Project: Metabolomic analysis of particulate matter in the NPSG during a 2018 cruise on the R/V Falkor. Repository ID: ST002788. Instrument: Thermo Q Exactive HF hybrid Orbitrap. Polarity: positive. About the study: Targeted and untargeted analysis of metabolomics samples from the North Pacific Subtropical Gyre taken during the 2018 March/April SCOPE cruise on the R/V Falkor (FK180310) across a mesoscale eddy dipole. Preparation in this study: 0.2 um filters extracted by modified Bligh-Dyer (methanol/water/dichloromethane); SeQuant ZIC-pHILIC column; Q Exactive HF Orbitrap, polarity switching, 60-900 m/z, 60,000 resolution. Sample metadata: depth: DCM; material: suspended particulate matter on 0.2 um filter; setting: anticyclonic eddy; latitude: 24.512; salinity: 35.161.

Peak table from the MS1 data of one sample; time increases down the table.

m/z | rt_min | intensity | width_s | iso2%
338.218 | 8.59 | 4.1e4 | 6 | -
222.991 | 8.59 | 4.0e4 | 21 | -
101.079 | 8.59 | 3.9e4 | 9 | -
175.112 | 8.59 | 2.9e4 | 8 | -
735.041 | 8.61 | 4.2e4 | 13 | -
315.180 | 8.61 | 3.6e4 | 6 | -
736.040 | 8.61 | 3.5e4 | 8 | -
286.165 | 8.61 | 3.4e4 | 6 | -
183.996 | 8.62 | 5.9e4 | 57 | -
187.108 | 8.62 | 4.6e4 | 23 | -
556.534 | 8.62 | 3.7e4 | 23 | -
332.170 | 8.62 | 3.4e4 | 14 | -
140.082 | 8.62 | 3.4e4 | 6 | -
720.019 | 8.64 | 2.1e5 | 59 | -
237.153 | 8.64 | 7.0e4 | 9 | -
716.025 | 8.65 | 2.3e5 | 60 | -
345.003 | 8.65 | 1.3e5 | 59 | -
151.148 | 8.65 | 3.9e4 | 6 | -
221.117 | 8.65 | 3.1e4 | 15 | -
179.143 | 8.67 | 3.6e4 | 5 | -
152.082 | 8.67 | 3.5e4 | 10 | -
226.144 | 8.68 | 3.0e4 | 10 | -
390.212 | 8.68 | 2.9e4 | 4 | -
343.006 | 8.71 | 1.5e5 | 59 | -
714.029 | 8.71 | 1.1e5 | 63 | -
408.223 | 8.71 | 4.0e4 | 7 | -
240.123 | 8.71 | 3.1e4 | 8 | -
134.081 | 8.73 | 1.6e5 | 21 | -
126.103 | 8.73 | 3.5e4 | 13 | -
251.164 | 8.73 | 3.1e4 | 6 | -
145.061 | 8.75 | 4.6e4 | 18 | -
290.002 | 8.75 | 4.5e4 | 17 | -
89.072 | 8.75 | 3.2e4 | 10 | -
286.165 | 8.79 | 3.8e4 | 6 | -
325.201 | 8.79 | 3.5e4 | 18 | -
360.201 | 8.79 | 2.8e4 | 10 | -
198.149 | 8.81 | 4.0e4 | 32 | -
171.995 | 8.81 | 3.8e4 | 16 | -
167.143 | 8.82 | 3.7e4 | 6 | -
138.055 | 8.82 | 2.8e4 | 8 | -
292.139 | 8.84 | 4.4e4 | 14 | -
272.149 | 8.84 | 3.6e4 | 6 | -
63.064 | 8.84 | 3.4e4 | 9 | -
297.170 | 8.84 | 3.1e4 | 14 | -
246.134 | 8.84 | 2.9e4 | 15 | -
290.002 | 8.85 | 5.1e4 | 26 | -
722.052 | 8.85 | 4.0e4 | 9 | -
266.160 | 8.85 | 4.0e4 | 14 | -
356.280 | 8.85 | 3.6e4 | 8 | -
158.118 | 8.87 | 5.4e4 | 55 | -
735.042 | 8.87 | 3.7e4 | 7 | -
167.154 | 8.87 | 3.3e4 | 15 | -
154.123 | 8.88 | 5.4e4 | 19 | -
138.103 | 8.88 | 4.1e4 | 10 | -
113.071 | 8.88 | 3.9e4 | 16 | -
869.081 | 8.90 | 3.4e4 | 6 | -
398.006 | 8.90 | 2.7e4 | 9 | -
90.056 | 8.91 | 8.8e4 | 42 | -
228.160 | 8.91 | 3.8e4 | 6 | -
148.097 | 8.91 | 3.4e4 | 14 | -
290.269 | 8.91 | 3.0e4 | 10 | -
147.100 | 8.93 | 1.7e5 | 19 | -
364.197 | 8.96 | 3.3e4 | 8 | -
173.992 | 8.96 | 3.2e4 | 5 | -
164.126 | 8.96 | 3.2e4 | 8 | -
189.123 | 8.98 | 7.9e4 | 19 | -
90.061 | 8.98 | 3.7e4 | 35 | -
101.080 | 8.98 | 3.3e4 | 30 | -
215.139 | 8.99 | 3.5e4 | 7 | -
716.562 | 9.02 | 5.7e4 | 34 | -
227.298 | 9.02 | 3.0e4 | 7 | -
230.047 | 9.04 | 9.7e4 | 58 | -
234.041 | 9.04 | 7.1e4 | 54 | -
140.082 | 9.04 | 3.2e4 | 14 | -
605.563 | 9.04 | 3.0e4 | 5 | -
220.118 | 9.04 | 2.9e4 | 6 | -
94.546 | 9.05 | 1.8e5 | 85 | -
666.055 | 9.05 | 6.2e4 | 32 | -
504.012 | 9.05 | 4.1e4 | 39 | -
75.094 | 9.07 | 4.2e4 | 5 | -
196.067 | 9.07 | 3.7e4 | 38 | -
502.015 | 9.07 | 3.7e4 | 6 | -
276.181 | 9.07 | 2.7e4 | 6 | -
153.102 | 9.07 | 2.5e4 | 5 | -
502.051 | 9.08 | 6.8e4 | 36 | -
654.072 | 9.08 | 6.4e4 | 48 | -
194.070 | 9.08 | 3.9e4 | 29 | -
507.045 | 9.08 | 3.9e4 | 32 | -
152.128 | 9.08 | 3.1e4 | 6 | -
180.038 | 9.08 | 3.1e4 | 7 | -
192.123 | 9.10 | 2.2e5 | 14 | -
505.048 | 9.10 | 1.7e5 | 39 | -
421.549 | 9.10 | 1.3e5 | 28 | -
555.556 | 9.10 | 7.3e4 | 29 | -
73.035 | 9.10 | 5.9e4 | 45 | -
550.562 | 9.10 | 5.8e4 | 33 | -
160.108 | 9.10 | 5.3e4 | 5 | -
601.069 | 9.10 | 5.1e4 | 38 | -
159.936 | 9.10 | 4.2e4 | 15 | -
141.001 | 9.10 | 4.1e4 | 30 | -
350.217 | 9.10 | 3.4e4 | 8 | -
199.181 | 9.10 | 3.2e4 | 27 | -
557.053 | 9.12 | 1.7e5 | 31 | -
232.044 | 9.12 | 1.5e5 | 59 | -
472.556 | 9.12 | 1.5e5 | 33 | -
452.045 | 9.12 | 1.5e5 | 44 | -
553.558 | 9.12 | 1.4e5 | 40 | -
115.123 | 9.12 | 1.3e5 | 10 | -
526.557 | 9.12 | 5.7e4 | 27 | -
454.042 | 9.12 | 3.6e4 | 7 | -
284.047 | 9.12 | 3.3e4 | 20 | -
656.070 | 9.13 | 2.2e5 | 43 | -
712.569 | 9.13 | 1.5e5 | 32 | -
397.045 | 9.13 | 1.5e5 | 50 | -
876.568 | 9.13 | 3.3e4 | 19 | -
175.112 | 9.13 | 2.6e4 | 6 | -
289.041 | 9.15 | 2.0e5 | 46 | -
470.558 | 9.15 | 7.7e4 | 22 | -
579.561 | 9.15 | 6.0e4 | 20 | -
249.185 | 9.15 | 4.1e4 | 12 | -
659.065 | 9.15 | 4.0e4 | 28 | -
173.092 | 9.15 | 3.2e4 | 12 | -
167.154 | 9.15 | 3.1e4 | 6 | -
725.049 | 9.16 | 3.7e4 | 21 | -
399.041 | 9.16 | 3.5e4 | 28 | -
124.112 | 9.16 | 3.1e4 | 4 | -
741.565 | 9.16 | 3.0e4 | 7 | -
664.058 | 9.18 | 1.6e5 | 39 | -
175.108 | 9.18 | 1.3e5 | 13 | -
416.557 | 9.18 | 1.2e5 | 35 | -
449.049 | 9.18 | 1.1e5 | 40 | -
195.069 | 9.18 | 7.0e4 | 10 | -
580.559 | 9.18 | 5.7e4 | 19 | -
140.082 | 9.18 | 4.8e4 | 10 | -
739.568 | 9.18 | 4.6e4 | 18 | -
661.061 | 9.18 | 3.3e4 | 12 | -
602.068 | 9.18 | 3.2e4 | 20 | -
871.078 | 9.19 | 2.2e5 | 27 | -
122.072 | 9.19 | 2.2e5 | 7 | -
876.071 | 9.19 | 2.0e5 | 36 | -
337.051 | 9.19 | 1.8e5 | 44 | -
313.546 | 9.19 | 1.4e5 | 36 | -
183.161 | 9.19 | 6.9e4 | 12 | -
148.061 | 9.19 | 6.5e4 | 6 | -
819.072 | 9.19 | 6.4e4 | 38 | -
875.570 | 9.19 | 5.7e4 | 20 | -
871.576 | 9.19 | 4.2e4 | 14 | -
356.280 | 9.19 | 4.1e4 | 16 | -
446.552 | 9.19 | 3.9e4 | 18 | -
227.299 | 9.19 | 3.9e4 | 15 | -
286.045 | 9.19 | 3.7e4 | 20 | -
717.561 | 9.19 | 3.4e4 | 19 | -
604.065 | 9.21 | 2.1e5 | 38 | -
715.566 | 9.21 | 1.2e5 | 20 | -
558.051 | 9.21 | 1.1e5 | 24 | -
473.554 | 9.21 | 1.0e5 | 25 | -
722.052 | 9.21 | 5.4e4 | 28 | -
475.551 | 9.21 | 5.0e4 | 19 | -
291.038 | 9.21 | 4.2e4 | 21 | -
420.051 | 9.21 | 3.4e4 | 10 | -
708.074 | 9.22 | 1.2e5 | 46 | -
367.547 | 9.22 | 1.2e5 | 27 | -
394.048 | 9.22 | 9.0e4 | 29 | -
314.544 | 9.22 | 7.4e4 | 28 | -
100.113 | 9.22 | 7.1e4 | 8 | -
60.082 | 9.22 | 6.7e4 | 5 | -
105.104 | 9.22 | 6.4e4 | 5 | -
599.022 | 9.22 | 3.4e4 | 19 | -
311.548 | 9.24 | 2.1e5 | 41 | -
341.045 | 9.24 | 1.8e5 | 45 | -
184.145 | 9.24 | 1.6e5 | 6 | -
90.092 | 9.24 | 1.3e5 | 6 | -
88.064 | 9.24 | 1.1e5 | 56 | -
363.553 | 9.24 | 9.6e4 | 27 | -
524.560 | 9.24 | 5.7e4 | 20 | -
219.960 | 9.24 | 4.8e4 | 39 | -
817.075 | 9.24 | 4.6e4 | 21 | -
872.575 | 9.24 | 4.5e4 | 21 | -
143.118 | 9.24 | 4.5e4 | 5 | -
605.563 | 9.24 | 4.2e4 | 14 | -
97.040 | 9.24 | 2.3e4 | 10 | -
549.065 | 9.25 | 1.9e5 | 39 | -
366.549 | 9.25 | 1.8e5 | 32 | -
121.068 | 9.25 | 1.8e5 | 4 | -
310.550 | 9.25 | 1.6e5 | 29 | -
713.568 | 9.25 | 1.6e5 | 34 | -
71.038 | 9.25 | 1.4e5 | 42 | -
172.144 | 9.25 | 1.2e5 | 5 | -
471.557 | 9.25 | 1.2e5 | 32 | -
443.058 | 9.25 | 1.1e5 | 39 | -
140.107 | 9.25 | 1.1e5 | 7 | -
500.054 | 9.25 | 9.6e4 | 33 | -
525.559 | 9.25 | 7.5e4 | 30 | -
873.573 | 9.25 | 6.8e4 | 27 | -
548.066 | 9.25 | 6.7e4 | 37 | -
869.081 | 9.25 | 6.3e4 | 18 | -
209.981 | 9.25 | 5.9e4 | 36 | -
343.042 | 9.25 | 5.2e4 | 31 | -
105.091 | 9.25 | 5.1e4 | 44 | -
309.552 | 9.25 | 4.6e4 | 25 | -
368.546 | 9.25 | 4.5e4 | 16 | -
415.557 | 9.25 | 3.5e4 | 6 | -
94.546 | 9.27 | 1.8e5 | 135 | -
364.552 | 9.27 | 1.8e5 | 34 | -
392.051 | 9.27 | 1.5e5 | 39 | -
110.060 | 9.27 | 1.4e5 | 5 | -
552.560 | 9.27 | 1.3e5 | 30 | -
144.113 | 9.27 | 1.1e5 | 6 | -
134.118 | 9.27 | 1.0e5 | 5 | -
138.103 | 9.27 | 8.4e4 | 7 | -
99.092 | 9.27 | 8.3e4 | 6 | -
86.097 | 9.27 | 7.5e4 | 4 | -
710.571 | 9.27 | 6.1e4 | 24 | -
606.561 | 9.27 | 5.3e4 | 9 | -
122.547 | 9.27 | 4.9e4 | 45 | -
581.557 | 9.27 | 4.6e4 | 10 | -
607.560 | 9.27 | 4.4e4 | 20 | -
738.570 | 9.27 | 4.2e4 | 21 | -
528.554 | 9.27 | 4.0e4 | 13 | -
657.065 | 9.27 | 3.9e4 | 15 | -
346.039 | 9.27 | 3.9e4 | 38 | -
577.564 | 9.27 | 3.1e4 | 19 | -
109.076 | 9.29 | 2.1e5 | 5 | -
151.087 | 9.29 | 1.6e5 | 5 | -
85.077 | 9.29 | 1.1e5 | 7 | -
111.039 | 9.29 | 1.0e5 | 22 | -
170.140 | 9.29 | 9.0e4 | 5 | -
474.552 | 9.29 | 7.4e4 | 23 | -
821.070 | 9.29 | 6.3e4 | 36 | -
578.562 | 9.29 | 6.2e4 | 17 | -
153.114 | 9.29 | 5.6e4 | 5 | -
200.139 | 9.29 | 5.2e4 | 4 | -
556.554 | 9.29 | 5.0e4 | 19 | -
141.067 | 9.29 | 4.3e4 | 12 | -
158.129 | 9.29 | 4.1e4 | 5 | -
117.103 | 9.29 | 3.6e4 | 4 | -
741.564 | 9.29 | 3.5e4 | 8 | -
128.118 | 9.30 | 2.0e5 | 7 | -
114.103 | 9.30 | 1.4e5 | 5 | -
94.547 | 9.30 | 1.3e5 | 98 | -
112.087 | 9.30 | 1.2e5 | 5 | -
180.105 | 9.30 | 1.1e5 | 5 | -
121.076 | 9.30 | 1.0e5 | 5 | -
139.098 | 9.30 | 7.5e4 | 5 | -
127.098 | 9.30 | 7.0e4 | 9 | -
172.007 | 9.30 | 6.1e4 | 59 | -
170.129 | 9.30 | 4.5e4 | 5 | -
91.543 | 9.30 | 4.4e4 | 10 | -
113.071 | 9.30 | 3.7e4 | 7 | -
180.038 | 9.30 | 2.7e4 | 17 | -
86.072 | 9.32 | 2.1e5 | 5 | -
312.547 | 9.32 | 2.0e5 | 38 | -
164.960 | 9.32 | 1.6e5 | 50 | -
205.986 | 9.32 | 1.4e5 | 33 | -
551.561 | 9.32 | 9.3e4 | 38 | -
498.057 | 9.32 | 8.8e4 | 30 | -
422.548 | 9.32 | 6.6e4 | 38 | -
173.992 | 9.32 | 4.1e4 | 28 | -
601.018 | 9.32 | 3.8e4 | 19 | -
762.025 | 9.32 | 3.3e4 | 14 | -
362.555 | 9.32 | 2.5e4 | 7 | -
608.059 | 9.33 | 2.3e5 | 30 | -
603.066 | 9.33 | 2.2e5 | 38 | -
723.052 | 9.33 | 1.9e5 | 51 | -
714.566 | 9.33 | 1.7e5 | 22 | -
870.080 | 9.33 | 1.2e5 | 19 | -
103.051 | 9.33 | 1.2e5 | 29 | -
554.557 | 9.33 | 1.2e5 | 27 | -
611.054 | 9.33 | 1.1e5 | 33 | -
878.068 | 9.33 | 8.2e4 | 35 | -
610.055 | 9.33 | 7.9e4 | 30 | -
740.569 | 9.33 | 6.8e4 | 5 | -
823.066 | 9.33 | 5.2e4 | 23 | -
763.023 | 9.33 | 4.1e4 | 11 | -
604.563 | 9.33 | 3.7e4 | 5 | -
608.559 | 9.33 | 3.5e4 | 9 | -
469.560 | 9.33 | 3.4e4 | 14 | -
71.061 | 9.33 | 3.4e4 | 7 | -
199.004 | 9.33 | 3.3e4 | 7 | -
221.957 | 9.33 | 3.2e4 | 15 | -
418.054 | 9.33 | 2.4e4 | 6 | -
117.114 | 9.35 | 2.3e5 | 4 | -
156.978 | 9.35 | 2.0e5 | 51 | -
207.984 | 9.35 | 1.3e5 | 53 | -
711.570 | 9.35 | 1.1e5 | 23 | -
174.988 | 9.35 | 1.0e5 | 39 | -
367.094 | 9.35 | 6.8e4 | 4 | -
874.571 | 9.35 | 6.7e4 | 18 | -
155.087 | 9.35 | 6.5e4 | 4 | -
121.089 | 9.35 | 4.5e4 | 22 | -
602.017 | 9.35 | 4.1e4 | 9 | -
663.058 | 9.35 | 2.7e4 | 8 | -
76.027 | 9.36 | 6.2e4 | 13 | -
73.532 | 9.38 | 8.1e4 | 46 | -
311.817 | 9.38 | 2.4e4 | 7 | -
101.071 | 9.39 | 1.4e5 | 50 | -
185.981 | 9.39 | 4.1e4 | 38 | -
133.968 | 9.39 | 3.5e4 | 21 | -
366.499 | 9.39 | 3.2e4 | 6 | -
93.045 | 9.41 | 2.5e4 | 9 | -
209.987 | 9.43 | 1.5e5 | 51 | -
245.113 | 9.43 | 3.7e4 | 19 | -
152.128 | 9.43 | 3.2e4 | 13 | -
200.002 | 9.43 | 3.2e4 | 19 | -
724.012 | 9.43 | 2.7e4 | 9 | -
132.984 | 9.43 | 2.6e4 | 6 | -
451.045 | 9.43 | 2.5e4 | 11 | -
195.010 | 9.44 | 1.9e5 | 52 | -
166.957 | 9.44 | 1.8e5 | 50 | -
184.968 | 9.44 | 4.7e4 | 49 | -
217.963 | 9.44 | 3.7e4 | 15 | -
178.041 | 9.44 | 2.5e4 | 6 | -
117.955 | 9.46 | 7.9e4 | 33 | -
130.980 | 9.46 | 2.9e4 | 17 | -
359.508 | 9.46 | 2.8e4 | 5 | -
174.995 | 9.47 | 1.3e5 | 27 | -
183.984 | 9.47 | 1.1e5 | 27 | -
117.055 | 9.47 | 9.5e4 | 22 | -
170.010 | 9.47 | 7.7e4 | 54 | -
162.076 | 9.47 | 6.5e4 | 10 | -
714.029 | 9.47 | 5.8e4 | 12 | -
181.069 | 9.47 | 5.5e4 | 20 | -
128.983 | 9.47 | 4.2e4 | 21 | -
165.961 | 9.47 | 2.9e4 | 14 | -
236.987 | 9.47 | 2.8e4 | 17 | -
181.986 | 9.49 | 1.1e5 | 49 | -
168.954 | 9.49 | 7.1e4 | 46 | -
269.106 | 9.50 | 8.8e4 | 15 | -
105.045 | 9.50 | 4.4e4 | 31 | -
176.992 | 9.50 | 4.1e4 | 25 | -
761.026 | 9.50 | 3.7e4 | 26 | -
141.067 | 9.50 | 2.6e4 | 8 | -
343.006 | 9.52 | 8.8e4 | 13 | -
170.958 | 9.52 | 8.5e4 | 42 | -
722.016 | 9.52 | 7.9e4 | 12 | -
133.080 | 9.52 | 5.0e4 | 15 | -
293.923 | 9.52 | 4.8e4 | 18 | -
141.001 | 9.52 | 2.9e4 | 7 | -
211.984 | 9.53 | 1.1e5 | 30 | -
341.009 | 9.53 | 4.1e4 | 14 | -
347.000 | 9.53 | 3.1e4 | 12 | -
182.970 | 9.55 | 3.9e4 | 35 | -
168.961 | 9.57 | 1.3e5 | 37 | -
181.999 | 9.57 | 3.5e4 | 12 | -
277.953 | 9.57 | 3.2e4 | 20 | -
289.929 | 9.58 | 2.0e5 | 21 | 66
287.932 | 9.58 | 1.4e5 | 21 | -
250.907 | 9.58 | 3.5e4 | 13 | -
142.007 | 9.60 | 1.8e5 | 20 | -
200.962 | 9.60 | 1.5e5 | 10 | -
94.113 | 9.60 | 5.8e4 | 21 | -
252.904 | 9.60 | 4.4e4 | 11 | -
265.930 | 9.60 | 4.1e4 | 12 | -
175.949 | 9.60 | 3.7e4 | 4 | -
293.931 | 9.60 | 3.6e4 | 19 | -
294.885 | 9.61 | 1.5e5 | 8 | 60
186.028 | 9.61 | 1.1e5 | 20 | -
292.888 | 9.61 | 9.0e4 | 7 | -
210.076 | 9.61 | 8.2e4 | 15 | -
185.031 | 9.61 | 7.3e4 | 25 | -
104.107 | 9.61 | 6.9e4 | 19 | -
159.936 | 9.61 | 6.5e4 | 11 | -
298.879 | 9.61 | 3.7e4 | 5 | -
166.098 | 9.61 | 3.7e4 | 10 | -
136.076 | 9.61 | 3.6e4 | 5 | -
275.956 | 9.61 | 2.7e4 | 20 | -
198.965 | 9.63 | 1.9e5 | 11 | -
99.980 | 9.63 | 1.4e5 | 20 | -
311.817 | 9.63 | 9.4e4 | 6 | -
117.991 | 9.63 | 7.9e4 | 22 | -
313.814 | 9.63 | 7.1e4 | 6 | -
82.946 | 9.63 | 6.7e4 | 7 | -
159.077 | 9.63 | 5.9e4 | 19 | -
129.066 | 9.63 | 5.5e4 | 28 | -
215.897 | 9.63 | 5.2e4 | 5 | -
241.004 | 9.63 | 5.2e4 | 29 | -
217.894 | 9.63 | 4.7e4 | 7 | -
259.987 | 9.63 | 3.6e4 | 7 | -
198.997 | 9.64 | 1.9e5 | 7 | -
80.948 | 9.64 | 1.6e5 | 10 | -
200.994 | 9.64 | 9.8e4 | 9 | -
145.001 | 9.64 | 7.7e4 | 19 | -
160.018 | 9.64 | 6.0e4 | 18 | -
234.097 | 9.64 | 5.3e4 | 9 | -
119.988 | 9.64 | 4.0e4 | 17 | -
143.107 | 9.64 | 3.3e4 | 6 | -
126.103 | 9.64 | 3.2e4 | 8 | -
130.086 | 9.66 | 1.6e5 | 511 | -
218.139 | 9.66 | 1.5e5 | 37 | -
105.070 | 9.66 | 1.1e5 | 492 | -
139.972 | 9.66 | 7.4e4 | 23 | -
102.128 | 9.66 | 4.7e4 | 31 | -
242.021 | 9.66 | 4.0e4 | 6 | -
119.069 | 9.66 | 3.8e4 | 19 | -
106.066 | 9.66 | 3.4e4 | 9 | -
220.118 | 9.67 | 1.5e5 | 26 | -
197.096 | 9.67 | 4.8e4 | 8 | -
251.164 | 9.67 | 4.0e4 | 9 | -
75.100 | 9.67 | 3.7e4 | 23 | -
110.072 | 9.69 | 1.6e5 | 174 | -
